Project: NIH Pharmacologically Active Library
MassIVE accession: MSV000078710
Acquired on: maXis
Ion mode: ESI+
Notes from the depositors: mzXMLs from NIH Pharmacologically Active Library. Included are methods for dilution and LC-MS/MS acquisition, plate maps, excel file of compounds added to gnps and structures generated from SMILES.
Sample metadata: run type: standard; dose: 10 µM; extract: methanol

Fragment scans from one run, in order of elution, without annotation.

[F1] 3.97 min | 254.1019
95.0964=342
98.1031=300
101.0906=321
110.0816=258
111.0003=300
128.0092=263
128.0266=631
130.0236=242
143.0084=242
153.0220=1000
155.0183=311
167.1278=384
170.0441=437
171.9415=290
172.0462=279
180.0207=274
184.1584=237
235.9605=274

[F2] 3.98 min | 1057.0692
132.9863=489
154.0781=411
259.0703=389
304.8995=422
382.2101=433
655.9612=456
679.9324=389
698.0718=389
720.6809=400
792.4342=456
800.6301=433
861.5348=589
878.7729=567
883.5232=389
915.8444=467
943.9572=389
944.0042=1000
944.0924=422

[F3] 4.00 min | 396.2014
47.9558=221
98.0598=900
99.0637=215
100.9906=210
105.0675=210
111.9818=276
123.0240=807
127.1594=293
159.1093=287
165.0725=1000
184.1083=238
194.0951=315
202.1125=204
226.2153=227
262.1198=249
291.1629=249
338.1810=238
346.1926=254

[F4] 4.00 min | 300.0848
146.0690=106
152.0646=108
163.0049=191
165.0673=162
192.0819=184
193.0814=92
202.1581=98
205.0761=82
206.0817=87
227.0488=1000
228.0503=151
229.0469=430
241.0510=128
251.0332=85
254.0634=83
255.0665=200
282.0746=155
283.0832=92

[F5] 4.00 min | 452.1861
132.9863=185
188.9141=158
198.9304=158
216.1426=185
223.0977=188
231.1001=169
247.1154=519
249.1215=208
257.7650=173
276.9604=192
278.0580=177
288.1480=192
300.1430=165
329.9702=169
341.4060=161
344.1708=400
345.1756=196
452.1906=1000

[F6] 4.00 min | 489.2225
61.0392=797
99.0954=541
100.0925=608
102.0877=541
114.1086=541
131.0584=608
143.0894=743
253.0793=527
260.2346=757
283.1137=1000
289.0880=581
300.8918=608
311.1411=852
330.1391=757
343.0703=743
356.3842=757
359.2645=716
430.9264=581

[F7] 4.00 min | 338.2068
59.0282=262
96.0804=986
98.1150=280
105.0324=659
122.1089=252
128.0555=383
131.0849=678
132.0903=308
143.0807=290
146.0473=252
160.1094=776
161.1166=659
200.1414=972
211.0028=262
216.1386=1000
217.1371=378
218.1462=318
336.2183=308

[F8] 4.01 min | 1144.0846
126.0285=101
132.9863=91
168.0541=76
175.0114=78
223.0931=1000
224.1015=86
227.1203=97
232.9464=72
336.9997=80
538.8539=72
735.8659=91
806.1931=87
812.3196=81
888.6901=89
906.9755=72
912.3063=81
944.0055=91
944.9835=115

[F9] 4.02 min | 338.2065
96.0797=1000
98.0955=353
99.1053=123
105.0328=314
106.0409=214
109.0919=119
111.1073=119
114.0905=154
128.0644=144
129.0654=117
131.0846=491
141.0697=187
143.0826=265
160.1095=433
188.1031=269
200.1427=583
216.1383=380
218.1507=386

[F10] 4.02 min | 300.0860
105.0337=176
118.0522=68
165.0708=181
192.0792=198
193.0810=67
205.0719=70
206.0824=109
220.0943=76
227.0490=1000
228.0520=207
229.0451=193
241.0484=145
255.0696=129
268.0403=75
269.0845=105
271.0804=84
282.0784=72
284.0693=113

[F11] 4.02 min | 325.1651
91.0546=381
124.1120=358
147.0763=1000
159.0491=299
162.0098=299
170.0599=328
181.0505=328
195.0586=410
197.0987=299
212.0827=313
214.9270=291
215.0788=261
221.0571=291
227.0874=366
250.1275=299
255.9118=321
262.0992=373
286.2086=343

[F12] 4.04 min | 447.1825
98.0827=173
111.0913=188
113.1070=830
139.1277=109
141.1393=1000
142.1438=151
211.0415=182
212.0474=112
224.0461=106
225.0136=90
238.0675=137
239.0760=191
287.0855=94
319.0566=354
320.0586=100
321.0532=116
347.0906=91
447.1873=292

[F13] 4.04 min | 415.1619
103.0938=57
109.0081=93
109.0641=57
127.1326=51
137.0618=54
150.0364=374
151.0354=59
162.0251=51
175.0353=58
176.0479=51
178.0316=1000
179.0338=147
184.1301=60
188.0836=53
218.2254=57
235.1696=65
278.1478=60
312.1037=80

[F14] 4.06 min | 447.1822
98.0820=671
113.1062=940
118.0955=231
132.1110=264
141.1372=1000
142.1445=250
180.0807=241
190.0458=227
211.0477=352
211.0752=356
239.0678=231
253.0540=384
287.0893=231
311.9572=245
319.0535=250
326.8791=245
332.1578=236
447.1859=343

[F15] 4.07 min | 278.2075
85.1222=322
91.0536=256
92.0602=256
105.0698=692
106.0737=275
112.1125=246
117.0705=237
119.0844=270
131.0842=242
134.1043=242
144.0902=246
145.1017=389
146.0723=725
146.1075=284
161.0938=1000
201.1259=578
260.1481=237
278.2107=346

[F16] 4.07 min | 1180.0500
82.9129=198
133.9844=231
151.9854=223
255.1164=177
258.9328=177
259.0562=1000
260.0671=382
261.0652=231
663.1546=160
675.9736=164
784.6492=160
791.6395=177
837.9045=189
926.7318=206
935.9404=214
943.9846=437
944.1055=164
945.0048=248

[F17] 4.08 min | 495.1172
163.1338=130
165.1230=148
187.0340=181
192.1049=293
202.1635=118
228.1234=175
236.9585=127
238.9727=157
258.9200=121
259.0541=1000
260.0584=121
260.1321=121
276.1662=118
337.0803=151
341.0974=154
347.9393=133
366.9678=157
389.9069=160

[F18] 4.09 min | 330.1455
109.0428=883
123.0578=526
133.0401=207
135.0605=744
136.0649=352
139.0345=249
147.0602=236
148.0655=197
149.0721=192
151.0411=246
161.0743=267
162.0782=215
163.0903=570
178.0998=332
192.1158=979
193.1222=199
279.1577=176
330.1480=1000

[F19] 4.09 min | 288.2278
91.0564=583
129.0654=469
135.0186=583
147.1149=615
151.0984=469
155.1127=458
157.0972=458
171.1153=615
178.9249=562
179.9835=427
198.1116=438
203.0616=542
214.0417=458
216.0461=438
226.9794=510
241.0541=1000
255.0673=542
270.2219=573

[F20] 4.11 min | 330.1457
109.0429=238
121.0468=146
123.0591=233
133.0432=146
135.0594=515
136.0656=220
143.0847=144
148.0700=149
149.0735=204
151.0385=521
161.0753=210
163.0916=477
164.0889=224
176.1031=152
178.1005=316
192.1165=1000
193.1233=238
330.1488=558

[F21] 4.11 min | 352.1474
105.0323=346
109.0436=82
149.0591=298
159.0409=1000
160.0437=85
185.0712=42
187.0725=100
230.1136=360
231.1219=56

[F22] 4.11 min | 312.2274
75.9466=331
98.0944=1000
123.8461=343
139.8839=307
143.1157=313
156.0836=361
167.0853=982
168.1730=319
182.0968=325
183.0217=319
184.1112=584
185.1202=301
187.1267=301
196.0719=295
198.1297=897
212.1366=319
268.2025=404
276.9034=295

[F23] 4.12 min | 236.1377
67.0541=215
90.0961=215
96.0202=263
106.0615=194
109.0255=296
112.1125=167
115.0953=199
120.9483=161
124.0477=226
129.0700=199
135.9825=183
136.0502=656
138.0444=220
142.1198=1000
143.1283=247
158.1494=220
178.0686=312
181.0757=269

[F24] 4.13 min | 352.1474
105.0331=275
109.0456=49
149.0592=203
159.0404=1000
160.0451=114
187.0721=106
230.1157=153

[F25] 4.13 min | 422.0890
95.0290=58
123.0235=830
124.0272=82
165.0700=1000
166.0739=102
206.1001=46
402.0881=45
404.0804=49

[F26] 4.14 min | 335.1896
54.0456=204
59.9894=193
106.0407=297
109.0420=182
120.1527=193
123.9325=178
124.0699=190
125.0696=178
136.0423=599
144.0948=1000
145.0940=186
155.0285=186
167.0366=190
190.0622=197
190.0883=294
228.0903=190
261.7493=190
262.1106=413

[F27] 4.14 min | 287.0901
156.0089=637
158.9287=520
171.1071=549
179.0741=510
184.1078=441
185.8219=412
190.0622=500
203.0418=431
212.1378=500
214.0401=422
220.1082=961
221.0986=539
221.9844=490
230.0376=1000
239.0250=490
255.0592=647
257.0826=431
268.1870=431

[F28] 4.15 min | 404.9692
151.0421=296
168.0815=255
192.1204=316
196.1415=271
202.1041=240
228.9568=240
240.9312=306
248.9171=245
259.1410=250
262.9034=250
265.1901=281
272.0076=337
295.9493=362
297.9514=377
306.9015=291
330.1504=1000
333.0071=286
336.9972=255

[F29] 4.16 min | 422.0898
75.9187=52
108.9215=51
113.0417=41
123.0230=913
124.0241=97
124.1075=51
165.0696=1000
166.0703=134
202.1097=49
222.9640=47
240.9767=46
331.2368=41
403.0824=61
404.0818=168
405.0749=43
420.1027=44

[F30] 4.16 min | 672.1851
109.0233=56
123.0587=56
138.0653=62
150.0652=50
150.0822=52
151.0408=123
163.0908=103
180.1169=50
192.1180=265
193.1226=90
297.2603=55
305.8806=56
330.1470=1000
331.1519=323
331.8747=67
340.2522=62
359.1400=52
374.9914=56

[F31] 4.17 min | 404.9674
109.0507=259
120.0807=272
127.1123=259
163.0984=281
179.0873=241
192.1135=674
204.0868=259
215.0729=250
221.1162=223
238.9326=317
239.9865=254
254.9074=259
256.9092=259
282.0009=272
295.9533=353
314.1864=232
330.1527=1000
350.3827=241

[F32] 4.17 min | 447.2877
67.9798=131
118.0911=150
119.0903=125
148.0627=128
149.0696=176
173.8863=131
203.0814=134
207.1005=125
213.0403=252
235.0540=128
238.0657=137
331.1515=214
332.1649=137
339.2176=131
341.8953=134
347.0783=166
370.8785=166
447.2902=1000

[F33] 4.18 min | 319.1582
50.0007=318
85.0928=263
119.9434=318
130.0672=591
131.0493=227
131.0732=480
145.0868=313
151.0592=242
164.0505=252
172.0370=384
180.0603=1000
200.0679=455
226.0841=232
228.1041=424
232.0785=318
245.1037=252
247.0302=318
259.1250=389

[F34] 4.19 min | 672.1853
65.9956=182
136.0636=163
149.0745=240
164.0735=175
176.0928=156
192.0596=202
192.1184=464
196.9730=205
220.8973=163
310.8824=156
330.1483=1000
331.1529=502
332.1613=186
334.2723=175
354.8488=171
415.1699=213
433.9564=167
446.0178=194

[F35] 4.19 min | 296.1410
96.0818=522
97.9121=442
99.0419=381
117.0638=478
165.0718=407
170.0702=451
173.0489=637
185.1171=487
197.0409=752
209.0472=496
215.0876=504
221.0370=690
221.1104=381
223.0597=1000
234.0536=372
234.9528=407
249.0646=416
267.9099=442

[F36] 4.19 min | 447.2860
118.0911=1000
146.0161=611
215.0525=630
226.1525=833
236.2420=685
238.8896=630
239.0711=852
247.8787=963
260.0742=963
262.1262=778
293.1089=759
304.0489=704
308.8012=723
309.6868=704
325.9872=944
331.1568=759
439.9727=723
444.1030=723

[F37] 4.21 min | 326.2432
93.8564=186
97.0592=227
115.0482=333
117.0735=216
119.0871=379
121.0639=863
132.0561=337
147.0787=1000
168.0891=205
169.1035=280
172.9951=220
179.0851=295
182.0708=663
184.0463=189
197.0936=882
198.0984=227
284.2002=818
285.2015=261

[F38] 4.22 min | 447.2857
100.0428=288
102.0576=350
135.0602=401
146.0522=277
147.0473=260
160.0592=1000
176.0769=282
186.0733=514
225.8982=294
230.9580=282
240.0662=271
248.1072=367
250.8994=316
308.1462=277
344.9755=339
386.1423=576
402.1698=333
447.2894=424

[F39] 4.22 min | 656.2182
209.1336=357
221.1074=455
223.8715=350
263.1843=343
275.0165=497
285.9797=531
301.0251=1000
303.0204=930
304.0088=811
305.0190=713
317.0117=343
346.0533=881
347.0514=448
348.0521=461
376.1333=350
396.9103=392
397.9300=448
400.0849=434

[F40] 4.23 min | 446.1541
100.0407=271
102.0550=755
109.0439=276
135.0590=352
151.0356=651
160.0595=1000
163.0899=273
176.0916=245
186.0717=614
191.1068=234
248.1077=442
264.1450=394
308.1299=676
356.1616=338
386.1416=389
387.1442=493
400.1549=451
446.1600=380

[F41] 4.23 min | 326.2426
49.0622=375
75.9518=475
98.9669=400
117.0746=425
118.0782=392
119.0860=433
121.0611=1000
136.9986=417
149.9093=375
169.0983=400
179.0957=433
182.0725=383
197.0947=450
279.2609=392
284.1984=458
285.1389=508
288.8988=625
324.2037=375

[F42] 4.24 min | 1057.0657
46.9699=539
135.0001=494
293.1431=461
333.9741=494
349.9211=450
398.9750=352
426.3896=385
431.9521=561
437.0428=406
582.7523=494
586.7906=406
635.8554=428
731.7633=583
922.0904=363
923.9832=417
943.9698=1000
944.9683=374
945.0248=450

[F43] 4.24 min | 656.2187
128.9999=390
206.0628=418
207.0617=567
209.1250=397
224.1039=461
276.6957=376
285.9800=362
287.0175=376
287.9814=383
291.1721=362
301.0285=503
303.0194=646
304.0189=447
346.0565=1000
347.0600=681
348.0511=809
402.9327=369
434.1058=482

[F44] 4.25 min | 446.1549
100.0391=295
102.0547=522
109.0430=439
116.0696=342
132.0676=243
135.0603=315
151.0386=1000
160.0595=998
163.0900=306
186.0748=757
204.1178=344
248.1077=669
264.1394=628
308.1282=330
356.1654=263
386.1390=596
400.1530=353
446.1614=353

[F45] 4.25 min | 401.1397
128.0933=289
139.1214=512
221.0404=770
222.0445=234
231.0011=981
232.0070=263
232.9977=389
234.0476=258
235.0564=854
236.0629=531
237.0677=210
238.0513=267
271.0337=1000
273.0452=335
331.1985=644
356.1053=190
359.1101=206
401.1429=333

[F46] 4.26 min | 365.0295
101.9752=238
105.0373=371
111.1346=438
149.0551=314
157.1871=428
159.0508=1000
167.0340=352
183.0594=276
193.0161=495
202.0589=524
238.1304=229
251.2022=352
272.9013=352
273.1151=381
302.9463=533
316.1583=409
323.2082=381
325.2008=419

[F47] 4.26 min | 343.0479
60.9848=217
100.0149=255
114.9522=217
119.9979=217
132.9726=201
134.8313=223
151.0079=283
151.0301=1000
153.0202=234
160.0529=663
163.1138=272
174.0597=207
177.0105=424
202.9908=207
235.9897=272
245.0228=288
267.1255=255
323.2225=228

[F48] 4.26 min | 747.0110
238.9297=219
239.9840=226
253.3139=192
256.9105=253
271.0009=199
272.0056=312
281.9783=199
287.9920=247
295.9584=247
329.9431=257
336.9945=343
356.9701=332
370.9845=404
372.9431=360
372.9876=274
374.9415=363
404.9754=1000
408.9722=319

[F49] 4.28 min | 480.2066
148.1097=226
149.1162=124
167.1281=68
198.0912=86
226.0836=86
254.0800=147
256.0965=75
257.1041=72
268.0923=124
269.1044=181
283.0685=100
298.0912=146
299.0872=100
301.0942=73
315.0953=1000
316.0967=390
359.1237=209
360.1234=74

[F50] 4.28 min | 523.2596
91.0546=753
95.0092=592
168.8008=556
205.0639=679
221.0897=531
229.0773=519
233.1056=605
248.0041=519
262.1165=531
272.1061=592
272.1357=605
287.1479=556
288.0468=654
317.1039=531
332.1274=1000
402.0302=519
423.2143=519
441.1175=617

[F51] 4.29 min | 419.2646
95.0868=159
98.0918=279
107.1074=188
116.0696=245
116.1076=274
121.0738=688
123.0235=159
149.0259=207
158.1171=664
158.9764=245
159.1204=202
165.0719=212
202.1013=221
203.1950=192
211.9610=250
231.1446=1000
231.1849=183
353.6767=221

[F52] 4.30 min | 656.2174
206.0606=298
207.0667=941
208.0683=224
211.1451=334
222.1120=293
257.9892=218
275.0167=250
285.9858=283
287.9828=279
291.1672=345
301.0302=988
303.0269=1000
304.0235=289
305.0097=453
346.0541=969
348.0520=711
349.0564=205
385.0342=238

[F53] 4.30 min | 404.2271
91.0540=561
168.0792=291
181.0885=523
196.1015=237
198.1256=271
208.1112=541
209.1163=275
210.1256=242
220.1152=377
222.1250=240
234.1259=273
251.1508=275
269.1878=232
296.1711=293
312.1745=607
313.1728=1000
343.2215=286
404.2306=661

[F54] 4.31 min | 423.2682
121.0768=1000
124.9894=439
158.9312=439
160.9753=551
164.0939=418
165.0698=439
167.9278=408
182.1610=428
200.0494=479
203.1099=469
218.1547=531
231.1493=725
282.8914=459
295.9167=510
341.2333=398
352.7863=449
366.8534=592
374.1864=510

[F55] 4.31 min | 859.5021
295.1469=96
323.1830=96
425.2066=101
455.2159=113
482.2712=197
493.2567=111
538.2721=88
579.3361=109
579.3792=101
596.3417=111
597.3738=259
611.3578=124
636.2267=92
710.0079=116
755.4665=184
756.4337=133
756.4965=109
859.5083=1000

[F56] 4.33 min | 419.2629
98.0960=516
100.0752=151
101.9592=163
102.0918=160
108.0426=151
115.0748=170
116.0690=304
116.1059=407
117.0706=183
127.0721=157
134.0605=170
158.1161=1000
159.1176=167
178.1219=144
312.3759=189
323.2404=176
365.2580=173
375.8131=157

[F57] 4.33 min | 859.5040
291.1428=361
323.1939=452
391.2572=729
405.2694=361
438.2198=361
453.2556=1000
454.2470=507
466.2775=438
467.2972=396
483.2631=507
512.3182=660
538.2908=868
580.3500=438
597.3714=937
611.3632=375
612.3204=403
755.4708=799
756.4755=590

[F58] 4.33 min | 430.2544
120.0743=413
121.0840=413
126.0331=421
127.0519=349
136.9195=341
154.1228=381
177.0185=381
228.1926=357
234.1466=389
296.1456=349
309.1732=1000
324.1513=389
340.1791=357
341.1600=405
362.2514=365
380.2040=627
392.2460=341
423.2373=540

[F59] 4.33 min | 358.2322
107.0497=412
118.0869=639
124.1121=516
129.0700=412
142.1182=1000
144.9503=412
175.0564=351
192.0294=351
207.0348=340
226.1496=361
227.0935=495
278.8188=412
282.1355=474
298.9032=629
324.2181=433
333.2325=299
340.2268=320
344.1776=351

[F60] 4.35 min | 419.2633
61.0424=173
78.9399=229
98.0757=170
98.0973=173
99.1058=188
100.0787=295
114.0943=199
116.0704=395
116.1050=458
122.1046=177
123.1162=184
158.1175=1000
159.1163=336
164.1144=207
175.0748=203
176.1114=199
224.1308=181
272.1259=184

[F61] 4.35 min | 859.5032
239.0897=93
295.1344=97
297.1564=125
391.2552=215
397.1881=90
441.3601=90
453.2491=115
454.2576=159
455.2076=92
466.2648=134
498.2511=104
597.3720=161
611.3488=130
611.4214=108
701.3873=130
755.4719=208
756.4740=157
859.5128=1000

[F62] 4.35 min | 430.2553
105.0329=515
116.1056=525
158.1153=1000
159.0403=475
159.0970=424
165.1308=556
204.0898=545
206.1480=556
216.0667=525
230.1059=495
239.0897=434
295.0786=545
295.9409=576
296.1427=475
339.9772=485
340.1387=424
353.2353=495
377.1610=455

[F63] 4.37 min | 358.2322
94.0667=205
96.0851=239
103.0534=193
105.0325=525
107.0930=208
108.0819=197
124.1103=216
142.1221=1000
145.0989=178
161.0536=205
162.0504=193
171.1170=247
185.0089=189
190.1401=189
204.9323=197
232.1211=178
326.0377=243
332.3901=182

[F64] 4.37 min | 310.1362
67.8967=79
109.9878=127
124.0034=94
126.0599=108
129.0711=189
151.0813=141
151.1107=97
158.9740=86
159.9743=152
160.9711=1000
161.9734=110
162.9681=189
179.9489=97
183.0244=94
188.8623=123
240.0602=88
242.0689=101
277.0396=110

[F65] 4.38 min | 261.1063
102.9302=551
114.0896=735
170.9774=1000
177.0450=531
193.9927=715
201.0586=776
223.0206=102
233.0257=796
236.9586=673
242.9181=673

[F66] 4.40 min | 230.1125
109.0442=258
111.0088=185
119.0262=305
151.0300=351
156.9128=285
159.0396=1000
160.0499=298
161.1850=86
172.0645=285
184.0869=331
188.9772=252
199.1244=60
200.9965=199
201.1405=298
221.0898=358

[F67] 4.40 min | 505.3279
137.0965=53
174.1272=66
192.1425=51
195.0559=48
199.0991=46
252.8453=56
255.0911=57
282.9117=59
283.0724=46
298.2257=51
315.0961=124
315.2566=59
335.9121=61
348.8720=68
353.1530=49
392.8130=49
400.1289=52
505.3353=1000

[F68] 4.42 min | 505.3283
124.8983=36
144.9287=34
164.0685=43
174.1234=126
178.0767=38
210.0932=36
228.1264=40
297.9232=39
299.1751=36
315.0905=79
316.1088=38
321.1182=52
374.0787=45
389.2587=43
405.9829=34
408.7991=34
417.8837=40
505.3325=1000

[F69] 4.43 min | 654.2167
207.0669=365
211.1476=313
220.0906=294
222.1149=261
235.1635=251
268.9764=251
284.9978=336
285.9933=261
291.1708=322
292.1693=360
300.0206=275
301.0338=659
303.0321=1000
340.0286=256
348.0508=360
358.3750=256
366.9489=265
384.0300=261

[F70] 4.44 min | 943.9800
135.9523=228
280.1531=294
430.1876=309
537.3815=346
542.7332=294
588.7595=250
622.8830=302
652.3432=353
657.9472=221
670.8141=272
676.7504=412
708.1426=287
716.9944=221
732.4528=302
742.6693=397
803.6302=243
940.5927=250
943.9763=1000

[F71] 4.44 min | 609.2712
131.0745=140
155.0484=145
160.0725=154
174.0893=822
175.0948=250
187.0994=137
195.0646=1000
196.0682=154
199.1019=130
201.1010=133
236.1244=282
336.1567=137
365.1838=294
397.2132=489
404.7928=135
448.1914=137
449.1947=133
609.2797=142

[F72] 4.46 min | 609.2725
152.0444=227
164.1042=161
174.0897=585
192.1072=161
195.0661=1000
195.1032=171
196.0636=197
224.1303=161
250.1169=168
253.1271=161
295.0649=191
365.1802=188
368.1357=168
369.1866=161
397.2130=217
398.2281=234
607.2668=191
609.2772=398

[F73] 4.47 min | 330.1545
49.0538=102
117.8469=86
123.1140=82
130.0102=84
130.1577=98
137.9953=90
151.8677=115
165.0705=721
166.0770=1000
167.0800=90
175.8975=96
180.1839=94
183.0864=100
193.0679=180
201.0450=793
202.0565=139
203.0429=311
267.9166=86

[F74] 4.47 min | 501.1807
57.9187=1000
149.0454=716
196.9117=582
237.1425=522
243.1198=478
252.1211=791
275.8423=507
278.9185=492
295.1812=552
304.1185=672
308.8574=552
310.0339=657
320.9008=492
366.2058=567
384.0612=537
446.8507=582
458.8074=522
501.1865=597
